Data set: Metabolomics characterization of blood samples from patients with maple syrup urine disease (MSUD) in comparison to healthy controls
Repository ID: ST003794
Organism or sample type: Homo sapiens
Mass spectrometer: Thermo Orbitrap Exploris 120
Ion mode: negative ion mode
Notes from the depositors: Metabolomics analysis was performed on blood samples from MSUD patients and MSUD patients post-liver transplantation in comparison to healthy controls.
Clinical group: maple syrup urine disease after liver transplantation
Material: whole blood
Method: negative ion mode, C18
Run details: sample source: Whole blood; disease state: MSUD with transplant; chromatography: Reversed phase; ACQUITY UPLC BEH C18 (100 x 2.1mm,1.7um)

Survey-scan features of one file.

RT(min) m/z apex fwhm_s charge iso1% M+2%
3.65 345.8513 4.9e4 2 - - -
3.65 380.8325 4.6e4 2 - - -
3.66 220.0268 5.3e5 3 1 11 4
3.66 204.9425 4.5e5 15 - - -
3.66 145.0293 1.7e5 3 - - -
3.66 176.0199 1.7e5 3 - - -
3.66 164.0420 1.1e5 4 - - -
3.66 265.0301 1.1e5 3 - - -
3.66 282.8556 1.0e5 3 - - -
3.66 259.0491 9.2e4 3 - - -
3.66 238.0374 8.1e4 4 - - -
3.66 364.8587 7.4e4 3 - - -
3.66 481.2469 6.8e4 4 - - -
3.66 298.8296 4.9e4 2 - - -
3.66 237.0411 4.2e4 3 - - -
3.66 221.0232 4.2e5 4 1 6 -
3.66 233.0430 3.9e5 6 - - -
3.66 231.0504 2.7e5 6 - - -
3.66 482.2547 2.0e5 5 1 17 -
3.66 264.0338 1.6e5 2 - - -
3.66 117.0194 1.6e5 5 - - -
3.66 235.0387 8.6e4 2 - - -
3.66 114.9362 8.6e4 2 - - -
3.66 204.0540 8.5e4 3 - - -
3.66 456.2390 8.2e4 3 2 43 -
3.66 243.9581 6.2e4 3 - - -
3.66 152.0192 5.6e4 6 - - -
3.66 247.0586 4.8e4 6 - - -
3.66 209.0425 4.6e4 7 - - -
3.67 260.8736 4.3e5 3 - - -
3.67 234.0424 1.1e5 3 - - -
3.67 468.2388 7.7e4 4 2 62 -
3.67 469.2469 7.5e4 2 1 48 -
3.67 152.9863 5.9e4 4 - - -
3.67 153.0155 5.8e4 6 - - -
3.67 402.8049 5.6e4 3 - - -
3.67 208.0461 5.4e4 7 - - -
3.67 364.9513 4.9e4 5 - - -
3.67 460.2448 4.4e4 5 - - -
3.67 396.7969 4.3e4 2 - - -
3.67 522.7546 4.2e4 2 - - -
3.67 378.2416 5.3e5 5 1 19 -
3.67 151.0199 1.3e5 7 - - -
3.67 380.8230 1.1e5 2 - - -
3.67 306.0766 8.1e4 4 - - -
3.67 276.8475 7.5e4 3 - - -
3.67 246.0623 6.1e4 7 - - -
3.67 147.0299 6.0e4 5 - - -
3.67 500.7726 6.0e4 2 - - -
3.67 581.7894 5.7e4 4 2 55 -
3.67 178.9632 5.5e4 3 - - -
3.67 182.9969 5.0e4 4 - - -
3.68 380.2572 2.3e5 4 1 23 -
3.68 358.8411 1.4e5 2 - - -
3.68 482.7564 9.4e4 4 2 36 -
3.68 207.0468 6.5e4 6 - - -
3.68 196.8854 5.8e4 3 - - -
3.68 478.7906 4.4e4 2 - - -
3.68 216.9094 2.4e5 2 - - -
3.68 282.9483 1.4e5 5 - - -
3.68 194.9275 1.1e5 2 - - -
3.68 132.0302 6.3e4 4 - - -
3.68 868.0363 6.2e4 2 - - -
3.68 98.9559 5.0e4 2 - - -
3.68 867.8357 4.4e4 2 - - -
3.68 964.3729 4.1e4 3 - - -
3.68 200.9451 1.9e5 4 - - -
3.68 376.2259 8.3e4 4 1 19 -
3.68 243.0874 6.7e4 2 - - -
3.68 342.8766 6.3e4 4 - - -
3.68 336.8590 6.0e4 2 - - -
3.69 298.9222 7.4e4 4 - - -
3.69 964.4849 6.5e4 2 - - -
3.69 514.6734 4.9e4 3 - - -
3.69 219.0104 3.1e5 5 - - -
3.69 181.9377 8.6e4 4 - - -
3.69 206.0504 8.2e4 6 - - -
3.69 581.2875 8.0e4 5 - - -
3.69 114.9362 7.8e4 2 - - -
3.69 133.0143 5.9e4 6 - - -
3.70 175.0206 6.9e5 6 - - -
3.70 218.0141 3.6e5 5 - - -
3.70 173.0279 2.4e5 6 - - -
3.70 522.2378 8.9e4 4 2 45 -
3.70 964.5966 6.0e4 2 - - -
3.70 172.0315 4.7e4 5 - - -
3.70 174.0242 7.0e5 6 - - -
3.70 189.0363 2.7e5 6 - - -
3.70 188.0399 2.6e5 6 1 23 -
3.70 217.0177 1.3e5 5 - - -
3.70 262.0211 9.8e4 5 - - -
3.70 232.0297 8.9e4 6 - - -
3.70 318.8581 8.6e4 3 - - -
3.70 263.0174 7.3e4 5 - - -
3.70 158.9254 6.1e4 2 - - -
3.71 103.0037 1.0e5 7 - - -
3.71 233.0261 8.2e4 6 - - -
3.71 261.0247 4.9e4 5 - - -
3.71 177.0019 6.9e4 5 - - -
3.71 144.0329 6.1e4 1 - - -
3.72 80.9168 6.6e5 3 - - -
3.72 187.0436 9.4e4 5 - - -
3.72 114.9363 6.1e4 6 - - -
3.72 290.0160 4.9e4 3 - - -
3.72 202.9984 6.9e5 5 - - -
3.72 202.0020 4.6e5 5 - - -
3.72 247.0053 1.4e5 4 - - -
3.72 201.0057 1.2e5 4 - - -
3.72 204.9940 8.9e4 5 - - -
3.72 203.9976 6.0e4 6 - - -
3.72 246.0089 1.3e5 4 - - -
3.72 216.0177 9.1e4 5 - - -
3.72 245.0126 4.9e4 4 - - -
3.72 274.9762 4.4e4 5 - - -
3.73 88.9880 4.0e5 5 - - -
3.73 217.0140 1.1e5 5 - - -
3.73 263.0126 7.0e4 13 - - -
3.74 80.9168 6.3e5 2 - - -
3.75 78.9189 5.9e5 2 - - -
3.75 131.0136 2.1e5 7 - - -
3.75 232.0126 8.7e4 6 - - -
3.75 202.9813 5.1e4 6 - - -
3.75 116.9285 3.7e5 9 - - -
3.75 130.0172 1.7e5 9 - - -
3.75 96.9696 5.8e4 11 - - -
3.76 217.9969 2.9e5 8 - - -
3.76 305.0232 1.2e5 13 - - -
3.76 215.9218 7.0e4 9 - - -
3.76 217.0005 6.3e4 7 - - -
3.76 113.0220 5.7e4 12 - - -
3.76 80.9168 6.5e5 1 - - -
3.76 78.9189 6.2e5 7 - - -
3.76 163.0398 2.3e5 7 - - -
3.76 131.0136 2.0e5 3 - - -
3.76 162.0435 1.6e5 7 - - -
3.76 387.0262 8.6e4 11 - - -
3.76 144.0330 6.6e4 3 - - -
3.76 262.9552 5.0e4 11 - - -
3.77 218.9933 4.0e5 8 - - -
3.77 149.0242 1.5e5 8 - - -
3.77 233.0089 1.1e5 6 - - -
3.77 328.9845 5.7e4 11 - - -
3.77 116.9286 4.2e5 1 - - -
3.77 201.8591 6.5e4 11 - - -
3.78 143.9915 1.3e5 15 - - -
3.78 176.0591 5.5e4 2 - - -
3.79 200.8589 2.5e5 29 - - -
3.79 148.0278 1.2e5 8 - - -
3.79 99.0064 8.3e4 22 - - -
3.79 130.9442 7.2e5 1 - - -
3.79 230.8695 8.5e4 28 - - -
3.79 246.9812 8.1e4 12 - - -
3.80 345.0156 7.1e4 13 - - -
3.80 204.8997 4.6e4 18 - - -
3.81 206.9004 6.8e4 10 - - -
3.81 134.8947 1.4e5 2 - - -
3.83 80.9168 6.4e5 6 - - -
3.84 116.9286 7.0e5 4 - - -
3.84 162.8935 1.4e5 6 - - -
3.84 145.9656 4.9e4 2 - - -
3.85 120.0316 2.8e5 6 - - -
3.86 159.8939 1.0e5 6 - - -
3.86 302.9167 4.3e4 22 - - -
3.86 89.0244 4.4e5 4 - - -
3.86 206.9004 7.0e4 2 1 12 -
3.87 205.9424 4.9e4 19 - - -
3.88 147.9588 1.8e5 3 - - -
3.89 80.9168 6.4e5 4 - - -
3.89 162.8935 1.8e5 3 - - -
3.89 159.8939 1.3e5 2 - - -
3.91 130.9442 3.7e5 4 - - -
3.93 206.9004 5.5e4 2 - - -
3.94 120.0316 2.7e5 2 - - -
3.94 156.8949 1.3e5 8 - - -
3.94 206.9004 5.2e4 2 - - -
3.95 78.9189 6.2e5 3 - - -
3.95 80.9168 6.3e5 2 - - -
3.95 120.0316 2.9e5 3 - - -
3.96 164.8955 9.4e4 9 - - -
3.97 78.9189 6.5e5 4 - - -
3.98 80.9168 6.4e5 3 - - -
3.99 262.8188 4.9e4 27 - - -
3.99 100.9336 3.7e5 1 - - -
3.99 164.8955 1.1e5 2 - - -
4.00 130.9442 3.5e5 4 - - -
4.00 204.9040 5.9e4 26 - - -
4.00 159.8939 1.8e5 10 - - -
4.02 164.8955 1.1e5 4 - - -
4.02 161.8941 1.1e5 25 - - -
4.03 120.0316 2.7e5 4 - - -
4.04 156.8949 1.7e5 8 - - -
4.04 158.8932 1.0e5 29 - - -
4.04 100.9336 3.6e5 4 - - -
4.04 93.0207 2.1e5 3 - - -
4.04 240.8708 5.3e4 23 - - -
4.05 130.9442 3.3e5 9 - - -
4.06 238.8701 4.3e4 19 - - -
4.08 162.8935 2.8e5 26 - - -
4.08 160.8928 1.9e5 19 - - -
4.08 161.9136 1.0e5 3 - - -
4.09 93.0207 2.2e5 4 - - -
4.09 136.8917 1.1e5 35 - - -
4.11 235.9737 4.5e5 12 - - -
4.11 100.9336 3.5e5 2 - - -
4.12 159.8939 1.8e5 8 - - -
4.12 78.9189 6.6e5 4 - - -
4.13 100.9336 3.6e5 2 - - -
4.13 120.0316 2.9e5 3 - - -
4.13 156.8949 1.5e5 4 - - -
4.13 187.0099 4.8e4 8 - - -
4.13 93.0207 2.2e5 1 1 5 -
4.14 145.9653 6.5e4 3 - - -
4.16 120.0316 2.9e5 4 - - -
4.17 78.9189 6.5e5 4 - - -
4.18 121.0295 4.7e4 1 - - -
4.19 134.0347 9.7e4 12 - - -
4.19 187.0099 5.5e4 30 - - -
4.20 117.9287 1.5e5 23 - - -
4.21 80.9168 6.7e5 2 - - -
4.22 159.8939 1.3e5 1 - - -
4.22 256.8464 6.2e4 28 - - -
4.23 120.0316 2.9e5 3 - - -
4.23 93.0207 2.4e5 6 - - -
4.23 134.0347 9.4e4 5 - - -
4.24 164.8955 7.8e4 13 - - -
4.24 100.9336 3.3e5 4 - - -
4.24 236.9713 2.6e5 9 - - -
4.24 118.9269 4.1e4 2 - - -
4.25 159.8939 1.2e5 3 - - -
4.25 177.9682 1.0e5 10 - - -
4.25 121.0295 5.7e4 3 - - -
4.26 130.9442 2.6e5 3 - - -
4.26 93.0207 2.2e5 2 - - -
4.26 134.8947 3.5e5 28 - - -
4.26 135.8948 4.3e4 41 - - -
4.27 120.0318 2.6e5 2 - - -
4.28 80.9168 6.8e5 6 - - -
4.28 78.9189 6.4e5 2 - - -
4.28 100.9336 3.0e5 2 - - -
4.28 159.8939 1.0e5 4 - - -
4.29 177.9682 1.3e5 3 - - -
4.31 93.0207 2.2e5 4 - - -
4.31 121.0156 6.8e4 4 - - -
4.32 216.8538 3.6e5 32 - - -
4.32 399.9799 4.4e4 43 - - -
4.33 134.8949 2.8e5 2 - - -
4.33 130.9442 2.6e5 1 - - -
4.33 235.9789 5.3e4 11 - - -
4.34 225.1245 3.2e5 3 - - -
4.34 121.0295 5.2e4 1 - - -
4.34 93.0207 2.0e5 2 - - -
4.35 117.9287 1.8e5 5 - - -
4.35 78.9189 6.3e5 2 - - -
4.36 225.1245 3.3e5 10 - - -
4.36 299.0063 4.7e4 25 - - -
4.36 130.9442 2.1e5 22 - - -
4.36 177.9682 1.8e5 4 - - -
4.36 78.9189 6.2e5 1 - - -
4.36 121.0295 5.2e4 2 - - -
4.37 100.9336 2.7e5 3 - - -
4.37 66.0098 1.8e5 8 - - -
4.37 166.9937 1.4e5 23 - - -
4.37 80.9168 6.1e5 2 - - -
4.38 120.0318 2.4e5 2 - - -
4.38 204.9425 6.5e4 9 - - -
4.39 80.9168 6.7e5 4 - - -
4.39 78.9189 6.4e5 1 - - -
4.39 117.9287 2.1e5 3 - - -
4.40 121.0156 6.7e4 1 - - -
4.40 93.0207 2.2e5 5 - - -
4.40 121.0295 5.8e4 2 - - -
4.41 177.9682 2.1e5 3 - - -
4.41 134.0347 1.1e5 8 - - -
4.41 141.0170 7.2e5 3 - - -
4.41 89.0244 3.5e5 2 - - -
4.41 159.9392 3.1e5 11 - - -
4.42 235.9787 6.8e4 5 - - -
4.42 236.9713 5.4e5 10 - - -
4.42 124.0404 4.1e4 3 - - -
4.43 80.9168 6.6e5 2 - - -
4.43 121.0296 5.3e4 2 - - -
4.44 118.9269 5.5e4 11 - - -
4.44 114.9341 9.0e4 33 - - -
4.45 93.0207 2.2e5 9 - - -
4.46 80.9168 6.6e5 2 - - -
4.46 120.0316 2.9e5 5 - - -
4.46 136.8921 7.3e4 2 - - -
4.46 118.9269 5.2e4 2 - - -
4.48 177.9682 2.7e5 4 - - -
4.49 100.9336 2.4e5 9 - - -
4.49 200.8589 7.9e4 4 - - -
4.49 236.9713 7.2e5 4 - - -
4.49 89.0244 3.6e5 5 - - -
4.52 141.0170 6.9e5 1 - - -
4.52 216.8539 4.7e5 2 - - -
4.52 66.0098 1.9e5 9 - - -
4.52 124.0404 4.1e4 4 - - -
4.53 80.9168 7.1e5 5 - - -
4.53 117.9287 2.4e5 8 - - -
4.53 118.9269 6.5e4 5 - - -
4.53 121.0296 5.7e4 4 - - -
4.54 174.9547 1.1e5 10 - - -
4.55 89.0244 3.4e5 6 - - -
4.55 66.0098 1.7e5 1 - - -
4.55 120.0316 3.1e5 5 - - -
4.55 134.0347 9.1e4 5 - - -
4.58 174.9547 1.2e5 2 - - -
4.58 118.9269 6.5e4 5 - - -
4.58 100.9336 2.2e5 6 - - -
4.58 80.9168 6.7e5 1 - - -
4.59 120.0316 2.9e5 4 - - -
4.60 66.0098 1.7e5 2 - - -
4.62 141.0170 7.4e5 2 - - -
4.62 158.9392 3.1e5 3 - - -
4.62 174.9547 1.4e5 3 - - -
4.63 120.0317 2.8e5 1 - - -
4.63 134.0347 1.0e5 21 - - -
4.63 141.0170 6.8e5 1 - - -
4.64 235.9804 7.6e4 1 - - -
4.65 78.9189 6.9e5 7 - - -
4.65 117.9287 2.7e5 8 - - -
4.66 174.9547 1.4e5 2 - - -
4.67 120.0316 2.9e5 2 - - -
4.67 78.9189 6.8e5 4 - - -
4.67 114.9341 1.2e5 16 - - -
4.67 176.9501 6.8e4 14 - - -
4.67 121.0295 5.3e4 2 - - -
4.68 80.9168 7.1e5 6 - - -
4.68 174.9547 1.6e5 2 - - -
4.69 100.9336 2.0e5 2 - - -
4.69 117.9287 2.7e5 3 - - -
4.71 89.0244 3.5e5 9 - - -
4.72 117.9287 2.5e5 2 - - -
4.73 141.0170 7.0e5 3 - - -
4.73 162.9312 9.0e4 11 - - -
4.74 174.9547 1.5e5 3 - - -
4.75 120.0316 3.1e5 5 - - -
4.75 117.9287 2.9e5 2 - - -
4.76 114.9341 1.3e5 3 - - -
4.76 100.9336 2.2e5 9 - - -
4.76 124.0404 4.5e4 6 - - -
4.78 221.9580 4.5e5 18 - - -
4.78 89.0244 3.6e5 3 - - -
4.79 78.9189 6.9e5 10 - - -
4.79 93.0207 2.4e5 14 - - -
4.80 174.9547 1.7e5 3 - - -
4.80 191.9838 6.2e4 26 - - -
4.81 118.9269 7.9e4 12 - - -
4.82 120.0316 3.1e5 7 - - -
4.82 117.9287 2.9e5 5 - - -
4.83 80.9168 7.2e5 10 - - -
4.84 174.9547 1.8e5 4 - - -
4.84 66.0098 1.7e5 15 - - -
4.85 114.9341 1.4e5 9 - - -
4.85 89.0244 3.3e5 4 - - -
4.86 216.8538 7.0e5 18 - - -
4.86 116.9307 5.4e4 2 - - -
4.87 141.0170 7.4e5 8 - - -
4.87 158.9391 4.2e5 4 - - -
4.87 118.9269 7.8e4 5 - - -
4.88 160.0381 1.5e5 2 - - -
4.89 93.0207 2.4e5 6 - - -
4.89 100.9336 2.0e5 4 - - -
4.91 141.0170 6.9e5 2 - - -
4.92 78.9189 6.8e5 4 - - -
4.93 158.9392 4.3e5 3 - - -
4.93 141.0170 6.9e5 3 - - -
4.94 221.9580 5.1e5 10 - - -
4.95 235.9660 4.1e4 7 - - -
4.96 121.0295 5.2e4 2 - - -
4.98 158.9392 4.5e5 4 - - -
4.98 235.9824 4.1e4 2 - - -
4.99 117.9287 3.0e5 4 - - -
